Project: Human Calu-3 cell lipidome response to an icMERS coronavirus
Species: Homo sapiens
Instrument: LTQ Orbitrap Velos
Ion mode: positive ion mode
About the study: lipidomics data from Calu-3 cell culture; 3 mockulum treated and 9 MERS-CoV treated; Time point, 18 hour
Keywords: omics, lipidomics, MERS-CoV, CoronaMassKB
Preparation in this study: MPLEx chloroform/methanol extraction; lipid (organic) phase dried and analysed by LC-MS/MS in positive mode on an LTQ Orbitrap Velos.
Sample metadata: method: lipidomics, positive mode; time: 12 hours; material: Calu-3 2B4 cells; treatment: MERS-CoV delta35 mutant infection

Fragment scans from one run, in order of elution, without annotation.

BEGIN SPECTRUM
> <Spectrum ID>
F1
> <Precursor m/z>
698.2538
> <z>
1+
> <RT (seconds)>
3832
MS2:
147.066(135)
149.045(466)
167.055(63)
207.032(186)
209.011(42)
221.084(999)
225.043(613)
239.095(313)
281.051(390)
295.103(336)
299.062(293)
313.113(34)
355.070(92)
369.122(145)
END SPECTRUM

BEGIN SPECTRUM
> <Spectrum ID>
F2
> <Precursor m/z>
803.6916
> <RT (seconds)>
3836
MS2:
184.041(244)
661.902(168)
662.759(999)
END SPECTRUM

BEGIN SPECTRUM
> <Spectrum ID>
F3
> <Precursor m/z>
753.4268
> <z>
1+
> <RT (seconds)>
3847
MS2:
340.054(228)
361.433(350)
379.399(999)
735.882(71)
736.497(222)
END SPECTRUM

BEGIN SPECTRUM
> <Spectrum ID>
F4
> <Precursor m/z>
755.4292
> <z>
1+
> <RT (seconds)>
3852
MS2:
180.874(40)
265.231(33)
292.354(36)
340.067(248)
341.125(215)
342.066(420)
361.421(513)
362.406(357)
378.193(34)
393.433(47)
657.721(34)
695.652(137)
696.547(54)
723.765(35)
735.533(52)
736.565(123)
737.616(324)
738.399(999)
END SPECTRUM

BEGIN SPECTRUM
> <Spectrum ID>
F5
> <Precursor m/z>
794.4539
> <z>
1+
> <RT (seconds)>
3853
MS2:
120.966(47)
146.982(112)
164.008(92)
184.073(999)
264.268(31)
589.555(33)
735.529(110)
751.562(77)
END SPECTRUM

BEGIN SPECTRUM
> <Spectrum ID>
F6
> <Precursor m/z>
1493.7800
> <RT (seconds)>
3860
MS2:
619.667(303)
746.950(589)
747.551(306)
758.710(277)
844.711(228)
870.771(386)
875.437(318)
876.524(555)
877.710(327)
879.995(373)
892.958(255)
893.833(583)
899.564(281)
919.669(373)
1006.982(447)
1365.333(223)
1367.471(433)
1476.208(999)
END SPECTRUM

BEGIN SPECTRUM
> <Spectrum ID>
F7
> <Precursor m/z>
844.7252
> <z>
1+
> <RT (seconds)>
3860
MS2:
183.980(606)
184.942(91)
659.686(259)
682.757(999)
785.698(68)
826.853(115)
END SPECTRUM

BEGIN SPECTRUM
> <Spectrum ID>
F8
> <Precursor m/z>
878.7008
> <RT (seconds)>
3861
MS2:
184.073(999)
185.077(44)
878.705(633)
END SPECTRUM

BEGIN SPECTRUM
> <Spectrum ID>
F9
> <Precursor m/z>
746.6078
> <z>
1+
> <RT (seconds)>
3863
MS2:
183.993(999)
378.273(41)
434.453(48)
605.631(445)
703.603(35)
728.717(72)
END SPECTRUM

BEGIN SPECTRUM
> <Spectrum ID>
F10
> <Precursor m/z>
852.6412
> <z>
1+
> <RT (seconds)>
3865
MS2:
95.085(32)
184.073(999)
203.179(45)
425.399(264)
711.629(283)
END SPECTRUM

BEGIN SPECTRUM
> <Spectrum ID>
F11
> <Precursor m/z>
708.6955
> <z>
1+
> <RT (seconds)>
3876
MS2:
184.031(234)
508.565(138)
563.667(216)
581.451(381)
582.505(376)
585.591(195)
597.385(247)
607.138(105)
626.536(74)
648.644(79)
650.747(297)
653.535(737)
663.523(999)
667.073(142)
673.586(81)
690.079(87)
690.723(488)
691.660(623)
END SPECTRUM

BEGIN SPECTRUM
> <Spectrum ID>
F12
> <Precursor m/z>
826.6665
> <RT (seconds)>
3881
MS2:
184.012(676)
504.473(38)
627.673(173)
685.747(53)
725.725(38)
766.748(263)
767.725(999)
783.773(31)
END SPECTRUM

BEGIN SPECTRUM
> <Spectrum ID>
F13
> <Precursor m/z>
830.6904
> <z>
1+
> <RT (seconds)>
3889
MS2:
184.006(999)
184.986(216)
186.016(69)
688.831(53)
689.730(490)
771.710(69)
787.585(57)
812.848(51)
END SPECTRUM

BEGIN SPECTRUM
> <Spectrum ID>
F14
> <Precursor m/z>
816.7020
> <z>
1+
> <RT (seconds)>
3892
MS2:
183.954(999)
184.950(132)
675.680(147)
798.761(205)
END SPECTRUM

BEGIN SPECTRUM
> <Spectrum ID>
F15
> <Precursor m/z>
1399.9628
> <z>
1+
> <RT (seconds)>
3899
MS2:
547.606(311)
549.782(259)
753.790(249)
762.880(368)
773.988(254)
777.001(320)
777.781(269)
788.671(244)
796.606(235)
823.643(806)
824.585(999)
825.815(356)
849.509(246)
851.532(477)
852.583(249)
1363.932(304)
1381.856(333)
1382.480(318)
END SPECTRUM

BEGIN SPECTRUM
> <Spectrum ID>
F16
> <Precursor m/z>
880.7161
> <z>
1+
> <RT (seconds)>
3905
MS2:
125.000(8)
184.074(236)
185.077(50)
186.078(16)
880.721(999)
END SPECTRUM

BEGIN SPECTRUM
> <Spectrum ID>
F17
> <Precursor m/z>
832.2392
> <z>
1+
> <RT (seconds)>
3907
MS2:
147.066(81)
149.045(273)
184.073(299)
185.077(60)
221.084(469)
225.043(164)
239.095(149)
266.999(106)
281.051(447)
285.010(187)
299.062(318)
341.018(251)
344.976(78)
355.070(999)
359.029(188)
400.985(117)
415.037(217)
429.089(62)
END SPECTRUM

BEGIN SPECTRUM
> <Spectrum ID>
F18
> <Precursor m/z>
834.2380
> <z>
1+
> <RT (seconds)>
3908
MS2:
149.045(516)
184.073(247)
221.084(659)
225.043(234)
239.095(195)
281.051(559)
282.052(204)
283.049(180)
285.010(261)
299.062(413)
341.018(242)
343.016(159)
355.070(999)
356.071(484)
357.068(692)
359.029(194)
415.037(185)
417.035(237)
END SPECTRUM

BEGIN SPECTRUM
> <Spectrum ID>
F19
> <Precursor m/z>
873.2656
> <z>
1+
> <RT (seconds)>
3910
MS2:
183.946(803)
184.942(236)
309.321(68)
492.466(80)
548.185(68)
590.646(70)
591.542(63)
599.602(703)
687.739(515)
731.708(59)
771.845(73)
812.718(149)
813.655(999)
814.734(564)
815.883(75)
829.502(158)
854.764(550)
855.830(438)
END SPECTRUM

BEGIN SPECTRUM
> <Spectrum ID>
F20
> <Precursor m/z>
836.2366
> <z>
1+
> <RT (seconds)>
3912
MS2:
120.966(320)
149.045(550)
164.009(387)
184.073(412)
221.084(595)
223.080(251)
225.043(260)
281.051(420)
282.052(255)
283.049(384)
299.063(290)
301.059(343)
355.070(521)
356.071(493)
357.068(999)
358.068(286)
361.025(229)
417.036(242)
END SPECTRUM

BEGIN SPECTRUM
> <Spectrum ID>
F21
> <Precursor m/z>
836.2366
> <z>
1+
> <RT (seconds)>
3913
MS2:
281.141(154)
283.042(155)
355.074(523)
356.080(562)
357.078(999)
358.057(338)
359.077(274)
431.133(109)
448.441(241)
474.499(231)
504.976(189)
506.123(113)
694.659(122)
776.652(327)
777.747(380)
792.708(910)
793.707(331)
818.941(194)
END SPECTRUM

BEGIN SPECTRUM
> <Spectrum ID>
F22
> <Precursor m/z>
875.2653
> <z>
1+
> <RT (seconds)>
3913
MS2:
600.724(48)
601.658(115)
689.680(128)
690.724(89)
733.670(47)
815.656(999)
816.713(671)
831.815(60)
832.851(34)
857.015(53)
END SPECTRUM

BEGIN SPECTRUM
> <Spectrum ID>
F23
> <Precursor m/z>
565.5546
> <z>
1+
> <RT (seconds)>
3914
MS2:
113.114(122)
127.074(134)
141.069(160)
155.111(184)
169.061(249)
183.132(227)
197.179(166)
239.232(173)
253.274(369)
281.313(271)
291.347(402)
297.318(376)
309.366(999)
351.406(108)
407.478(231)
536.715(148)
537.743(135)
547.641(317)
END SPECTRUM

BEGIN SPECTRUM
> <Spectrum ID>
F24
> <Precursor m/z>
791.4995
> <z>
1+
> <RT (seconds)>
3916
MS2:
184.016(418)
184.973(75)
321.995(191)
435.467(906)
605.707(155)
606.679(999)
645.765(163)
648.752(41)
649.755(236)
650.698(108)
667.718(213)
671.762(46)
693.698(125)
731.655(55)
732.660(36)
772.742(96)
773.845(150)
774.697(124)
END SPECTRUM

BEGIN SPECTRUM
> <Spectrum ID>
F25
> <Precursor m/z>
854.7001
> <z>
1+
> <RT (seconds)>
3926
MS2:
184.002(999)
184.924(65)
673.746(48)
674.897(43)
713.777(563)
794.732(75)
795.757(50)
END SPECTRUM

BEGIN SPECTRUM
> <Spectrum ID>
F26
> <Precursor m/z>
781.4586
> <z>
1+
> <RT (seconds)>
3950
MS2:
339.979(170)
389.414(388)
407.370(999)
656.766(31)
763.750(88)
764.477(178)
END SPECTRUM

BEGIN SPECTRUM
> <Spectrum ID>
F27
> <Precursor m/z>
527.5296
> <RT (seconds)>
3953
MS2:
92.925(300)
113.902(296)
147.099(293)
187.181(362)
208.756(268)
268.300(441)
297.336(414)
489.388(380)
505.909(316)
508.574(999)
END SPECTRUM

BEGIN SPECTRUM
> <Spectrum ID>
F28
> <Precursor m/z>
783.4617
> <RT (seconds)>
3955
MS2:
184.073(52)
340.013(221)
341.051(112)
342.019(131)
389.471(408)
390.432(391)
391.436(350)
407.483(999)
408.472(736)
409.456(712)
599.672(39)
600.609(38)
723.557(291)
724.701(119)
764.323(38)
765.513(301)
766.464(305)
END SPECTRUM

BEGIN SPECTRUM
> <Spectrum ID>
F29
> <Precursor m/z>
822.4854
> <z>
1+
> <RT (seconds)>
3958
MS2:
184.016(999)
681.752(36)
763.728(544)
779.723(98)
804.567(76)
805.874(44)
END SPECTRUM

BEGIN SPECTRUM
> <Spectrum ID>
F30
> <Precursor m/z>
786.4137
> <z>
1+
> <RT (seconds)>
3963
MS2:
184.073(999)
313.274(44)
339.289(138)
367.321(46)
392.291(40)
395.352(274)
423.383(31)
786.414(75)
END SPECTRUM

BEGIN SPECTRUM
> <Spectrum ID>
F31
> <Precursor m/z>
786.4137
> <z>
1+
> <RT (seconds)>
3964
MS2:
183.991(462)
339.301(109)
364.305(106)
367.432(47)
390.420(58)
391.741(38)
392.368(999)
395.377(304)
420.374(157)
448.388(741)
474.436(162)
476.499(55)
645.761(49)
767.848(60)
768.768(280)
END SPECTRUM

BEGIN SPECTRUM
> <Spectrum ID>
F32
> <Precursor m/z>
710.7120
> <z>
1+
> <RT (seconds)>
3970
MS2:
283.276(163)
311.348(237)
325.393(379)
339.342(110)
411.435(438)
437.364(194)
439.491(406)
465.530(644)
493.566(560)
521.570(673)
549.519(411)
577.706(78)
652.875(710)
654.838(75)
675.743(84)
691.592(81)
692.814(431)
693.788(999)
END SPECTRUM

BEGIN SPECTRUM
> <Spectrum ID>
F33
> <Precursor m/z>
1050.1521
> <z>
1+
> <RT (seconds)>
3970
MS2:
268.300(33)
296.332(30)
524.577(508)
525.580(999)
526.583(524)
527.587(33)
END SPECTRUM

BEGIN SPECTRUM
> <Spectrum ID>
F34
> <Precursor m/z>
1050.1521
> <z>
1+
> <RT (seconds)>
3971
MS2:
524.789(758)
525.666(999)
526.609(301)
END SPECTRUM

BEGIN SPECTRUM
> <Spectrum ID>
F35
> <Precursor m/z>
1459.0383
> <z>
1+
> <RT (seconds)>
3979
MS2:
525.828(318)
599.485(192)
853.499(211)
858.020(259)
858.740(258)
869.503(213)
871.677(337)
875.684(999)
883.759(252)
884.620(468)
897.411(165)
1275.119(172)
1399.404(351)
1418.109(286)
1420.096(380)
1424.196(201)
1440.085(270)
1441.443(233)
END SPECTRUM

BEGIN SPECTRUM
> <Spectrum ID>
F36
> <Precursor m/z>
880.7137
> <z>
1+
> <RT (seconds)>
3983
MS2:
183.984(989)
185.019(67)
551.643(52)
552.647(31)
623.574(47)
624.624(30)
739.729(999)
820.601(60)
821.759(66)
862.141(51)
862.860(90)
863.798(34)
END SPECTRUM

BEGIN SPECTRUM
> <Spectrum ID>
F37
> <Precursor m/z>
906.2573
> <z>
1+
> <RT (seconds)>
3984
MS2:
147.066(47)
149.045(168)
184.073(999)
185.077(117)
207.032(45)
221.084(260)
225.043(128)
239.095(83)
266.999(54)
281.051(178)
285.010(101)
299.062(126)
341.018(295)
355.070(372)
359.029(226)
400.984(59)
415.037(72)
429.088(110)
END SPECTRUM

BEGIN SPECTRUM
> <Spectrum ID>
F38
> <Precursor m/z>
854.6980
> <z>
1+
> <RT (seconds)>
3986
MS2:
183.944(999)
712.742(57)
713.717(86)
794.738(136)
795.707(101)
810.601(120)
811.760(87)
836.882(37)
END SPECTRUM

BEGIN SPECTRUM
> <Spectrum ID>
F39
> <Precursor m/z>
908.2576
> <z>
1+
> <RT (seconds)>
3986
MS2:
149.045(776)
184.073(999)
221.084(920)
225.043(500)
239.095(302)
281.051(547)
285.010(326)
299.062(478)
341.018(821)
342.018(317)
343.016(380)
355.070(922)
356.071(480)
357.067(517)
359.029(671)
360.029(321)
361.026(299)
429.088(260)
END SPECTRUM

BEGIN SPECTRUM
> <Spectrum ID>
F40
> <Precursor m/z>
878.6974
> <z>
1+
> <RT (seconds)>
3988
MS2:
184.030(999)
479.495(31)
592.628(44)
604.677(160)
737.802(62)
817.801(31)
818.751(344)
819.769(270)
835.794(52)
860.995(50)
861.904(31)
END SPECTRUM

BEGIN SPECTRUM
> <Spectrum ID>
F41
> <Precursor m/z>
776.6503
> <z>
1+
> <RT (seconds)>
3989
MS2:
184.035(999)
184.951(53)
392.339(86)
577.626(31)
591.674(65)
635.731(114)
758.762(51)
END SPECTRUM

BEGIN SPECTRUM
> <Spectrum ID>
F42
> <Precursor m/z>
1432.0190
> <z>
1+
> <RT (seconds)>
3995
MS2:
576.651(678)
604.759(457)
790.720(565)
836.889(400)
906.804(723)
1070.378(556)
1073.051(511)
1105.837(398)
1133.173(382)
1287.146(449)
1339.477(497)
1358.310(789)
1369.144(726)
1371.852(439)
1374.183(440)
1386.157(391)
1413.408(999)
1414.240(799)
END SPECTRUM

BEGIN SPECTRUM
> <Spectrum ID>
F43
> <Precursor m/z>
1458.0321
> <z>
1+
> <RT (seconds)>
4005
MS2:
577.660(433)
578.758(236)
603.692(327)
605.606(320)
607.306(330)
852.025(402)
852.812(999)
853.720(380)
857.694(335)
878.511(267)
879.634(437)
881.676(427)
882.684(287)
907.815(265)
1167.146(271)
1422.236(368)
1439.453(361)
1440.277(322)
END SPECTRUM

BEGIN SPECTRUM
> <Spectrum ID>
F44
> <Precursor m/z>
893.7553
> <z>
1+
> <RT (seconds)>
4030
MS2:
184.088(175)
409.402(87)
437.453(260)
438.517(292)
465.552(441)
466.512(457)
493.564(365)
494.499(392)
522.671(124)
524.718(626)
637.516(92)
710.821(189)
808.743(118)
833.741(184)
834.799(999)
835.807(140)
875.857(542)
876.791(320)
END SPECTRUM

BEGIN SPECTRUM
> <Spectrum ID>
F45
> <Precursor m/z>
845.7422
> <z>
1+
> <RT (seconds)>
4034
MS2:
184.011(999)
185.013(55)
660.831(44)
704.873(285)
786.751(52)
827.858(177)
END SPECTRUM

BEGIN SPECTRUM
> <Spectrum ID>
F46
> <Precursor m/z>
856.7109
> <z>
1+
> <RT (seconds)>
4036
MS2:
183.953(999)
184.952(40)
715.667(114)
838.908(49)
END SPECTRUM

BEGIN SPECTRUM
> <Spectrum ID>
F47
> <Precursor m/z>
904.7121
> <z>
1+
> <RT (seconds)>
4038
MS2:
183.988(786)
577.631(89)
579.630(152)
594.671(43)
605.591(156)
607.718(44)
629.694(799)
647.699(104)
648.745(41)
720.886(46)
763.857(52)
844.092(174)
844.817(999)
845.773(571)
869.802(39)
885.937(82)
886.941(162)
887.860(204)
END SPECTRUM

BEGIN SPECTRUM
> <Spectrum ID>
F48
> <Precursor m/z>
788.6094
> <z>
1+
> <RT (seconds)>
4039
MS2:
183.993(999)
313.312(57)
364.298(157)
392.317(182)
397.379(49)
420.415(43)
425.519(62)
448.494(61)
476.435(455)
603.613(94)
647.700(226)
770.114(88)
770.770(169)
771.690(37)
END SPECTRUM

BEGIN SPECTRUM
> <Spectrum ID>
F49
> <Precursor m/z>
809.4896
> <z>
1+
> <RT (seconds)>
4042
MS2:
339.992(165)
417.482(586)
435.481(999)
791.288(30)
792.520(170)
END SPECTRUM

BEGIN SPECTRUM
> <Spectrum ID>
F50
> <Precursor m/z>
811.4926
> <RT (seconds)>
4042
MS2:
277.323(52)
320.387(31)
340.072(138)
341.083(71)
342.090(195)
417.488(693)
419.490(613)
435.426(999)
436.520(722)
437.524(835)
751.828(95)
752.713(66)
767.776(59)
792.863(107)
793.889(226)
794.681(192)
END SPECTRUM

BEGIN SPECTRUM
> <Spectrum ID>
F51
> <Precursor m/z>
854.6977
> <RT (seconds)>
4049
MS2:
184.008(999)
504.474(52)
713.869(38)
794.767(194)
795.761(198)
836.917(48)
837.828(30)
END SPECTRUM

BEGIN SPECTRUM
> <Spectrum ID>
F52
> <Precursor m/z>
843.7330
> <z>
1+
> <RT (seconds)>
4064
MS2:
183.962(999)
702.761(36)
719.707(115)
825.821(345)
END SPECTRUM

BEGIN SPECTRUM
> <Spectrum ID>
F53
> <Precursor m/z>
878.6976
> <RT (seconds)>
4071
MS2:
97.101(39)
125.000(38)
146.982(206)
184.073(999)
673.649(115)
695.630(98)
819.624(194)
END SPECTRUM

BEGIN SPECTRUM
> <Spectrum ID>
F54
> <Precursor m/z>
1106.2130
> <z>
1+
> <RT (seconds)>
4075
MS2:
296.332(63)
297.335(41)
552.609(645)
553.612(999)
554.615(404)
555.616(37)
END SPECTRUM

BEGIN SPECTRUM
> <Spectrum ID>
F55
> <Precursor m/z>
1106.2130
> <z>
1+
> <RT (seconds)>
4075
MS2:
553.032(965)
553.713(999)
554.500(291)
END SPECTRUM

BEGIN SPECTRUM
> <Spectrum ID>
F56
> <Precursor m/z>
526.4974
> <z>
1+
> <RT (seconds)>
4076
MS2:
507.658(999)
END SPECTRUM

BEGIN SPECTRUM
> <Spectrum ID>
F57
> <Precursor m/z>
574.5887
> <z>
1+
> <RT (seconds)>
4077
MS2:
293.269(26)
320.292(34)
321.300(784)
322.308(81)
559.566(52)
574.589(999)
END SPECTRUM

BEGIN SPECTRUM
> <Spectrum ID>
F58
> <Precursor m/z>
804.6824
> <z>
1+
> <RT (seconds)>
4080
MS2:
183.999(999)
185.018(54)
522.602(83)
605.654(309)
663.641(35)
745.677(42)
786.894(97)
787.864(40)
END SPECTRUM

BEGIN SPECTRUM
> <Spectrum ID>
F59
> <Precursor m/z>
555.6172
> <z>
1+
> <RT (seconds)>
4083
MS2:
296.530(113)
297.520(270)
298.503(146)
536.834(999)
END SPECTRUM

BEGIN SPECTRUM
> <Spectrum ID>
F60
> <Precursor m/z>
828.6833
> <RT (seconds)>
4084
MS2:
184.019(999)
392.395(57)
437.385(33)
490.575(40)
629.752(50)
687.842(59)
768.723(35)
769.778(115)
810.071(40)
810.943(99)
811.764(91)
END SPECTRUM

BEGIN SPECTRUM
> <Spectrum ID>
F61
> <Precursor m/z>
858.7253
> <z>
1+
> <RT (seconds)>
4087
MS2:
184.027(691)
185.009(168)
186.000(45)
575.535(35)
717.811(999)
841.069(36)
END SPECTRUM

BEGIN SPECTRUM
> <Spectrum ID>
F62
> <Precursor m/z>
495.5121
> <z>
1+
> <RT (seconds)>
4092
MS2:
215.184(338)
229.203(365)
243.204(564)
257.246(492)
271.268(626)
285.304(875)
299.310(859)
313.327(854)
327.345(877)
341.378(975)
355.397(806)
369.403(938)
383.408(968)
397.463(674)
411.486(583)
439.337(999)
475.576(595)
477.499(555)
END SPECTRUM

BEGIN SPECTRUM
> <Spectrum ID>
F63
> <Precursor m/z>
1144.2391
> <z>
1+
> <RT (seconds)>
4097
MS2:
364.284(37)
487.695(79)
541.516(49)
552.700(289)
557.590(47)
560.650(53)
574.634(37)
592.706(999)
705.521(40)
816.514(40)
891.727(104)
916.101(41)
960.814(59)
1039.968(58)
1082.974(71)
1084.122(80)
1126.290(230)
1127.110(38)
END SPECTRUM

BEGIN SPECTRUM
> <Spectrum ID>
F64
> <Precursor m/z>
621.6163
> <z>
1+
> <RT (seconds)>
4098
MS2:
141.054(130)
183.184(126)
197.208(120)
221.223(109)
239.264(151)
297.355(120)
379.435(463)
435.528(455)
453.486(165)
481.671(113)
509.404(137)
561.635(135)
565.370(264)
579.730(258)
586.761(127)
602.731(240)
603.703(999)
604.708(642)
END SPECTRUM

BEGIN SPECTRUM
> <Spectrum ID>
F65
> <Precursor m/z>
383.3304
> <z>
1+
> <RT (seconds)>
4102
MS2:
107.083(44)
157.074(73)
161.121(48)
163.138(56)
215.270(80)
239.291(42)
243.260(51)
247.296(87)
255.255(95)
257.184(43)
271.227(51)
295.287(46)
301.304(54)
309.293(44)
323.288(75)
327.204(100)
365.335(999)
366.346(64)
END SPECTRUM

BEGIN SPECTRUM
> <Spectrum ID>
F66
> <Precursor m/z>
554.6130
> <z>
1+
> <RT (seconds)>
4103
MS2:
535.820(999)
536.836(68)
END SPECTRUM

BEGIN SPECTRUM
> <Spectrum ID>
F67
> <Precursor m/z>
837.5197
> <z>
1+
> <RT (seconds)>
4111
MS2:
339.982(162)
445.496(531)
462.192(31)
463.500(999)
778.670(58)
819.973(42)
820.606(79)
END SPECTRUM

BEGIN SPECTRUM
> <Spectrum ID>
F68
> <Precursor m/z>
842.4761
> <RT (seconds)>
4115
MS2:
184.028(95)
287.234(57)
295.216(45)
313.252(109)
392.307(108)
420.356(43)
495.516(509)
521.538(509)
523.559(41)
543.552(59)
569.533(221)
571.525(43)
597.565(399)
625.611(289)
807.825(46)
824.981(93)
825.800(999)
842.478(452)
END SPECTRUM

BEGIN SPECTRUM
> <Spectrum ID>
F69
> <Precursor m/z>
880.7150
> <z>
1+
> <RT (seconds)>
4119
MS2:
184.004(625)
535.526(113)
561.580(37)
579.467(46)
696.834(35)
739.825(40)
819.831(71)
820.791(999)
821.765(617)
837.817(37)
862.925(41)
863.852(105)
END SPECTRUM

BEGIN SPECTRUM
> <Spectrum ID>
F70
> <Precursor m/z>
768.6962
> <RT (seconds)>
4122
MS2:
468.496(343)
469.463(326)
494.523(537)
495.529(854)
496.518(759)
497.543(865)
521.581(215)
522.551(661)
523.571(999)
524.571(246)
525.575(313)
550.623(447)
551.587(603)
578.656(203)
579.623(368)
627.633(595)
709.600(438)
751.886(408)
END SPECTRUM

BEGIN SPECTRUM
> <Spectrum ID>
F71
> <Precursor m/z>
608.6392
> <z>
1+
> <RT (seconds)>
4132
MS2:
282.314(77)
284.294(896)
285.298(897)
286.302(178)
296.331(166)
299.308(66)
300.326(930)
327.346(67)
328.357(141)
340.357(721)
341.361(999)
342.363(223)
352.392(129)
356.389(515)
357.392(79)
370.367(68)
496.267(191)
590.669(110)
END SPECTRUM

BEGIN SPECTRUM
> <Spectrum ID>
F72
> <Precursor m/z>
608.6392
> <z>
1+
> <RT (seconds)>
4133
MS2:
139.004(35)
153.013(41)
284.261(179)
285.240(153)
300.282(146)
328.391(31)
340.337(177)
341.345(215)
342.365(32)
356.395(123)
357.362(36)
370.437(38)
552.402(108)
589.953(56)
590.829(233)
591.662(999)
END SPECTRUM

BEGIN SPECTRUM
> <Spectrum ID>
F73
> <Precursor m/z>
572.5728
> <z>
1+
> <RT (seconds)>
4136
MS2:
149.104(73)
151.192(75)
179.178(85)
233.238(70)
310.291(70)
319.333(94)
383.438(72)
488.307(82)
499.496(276)
512.466(256)
513.520(185)
514.439(115)
529.554(77)
554.586(691)
555.570(999)
556.570(153)
563.787(327)
564.570(78)
END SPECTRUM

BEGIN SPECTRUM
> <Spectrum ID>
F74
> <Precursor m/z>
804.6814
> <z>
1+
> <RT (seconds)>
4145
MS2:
183.988(999)
605.650(182)
663.688(38)
745.670(35)
785.991(47)
786.970(85)
787.970(43)
END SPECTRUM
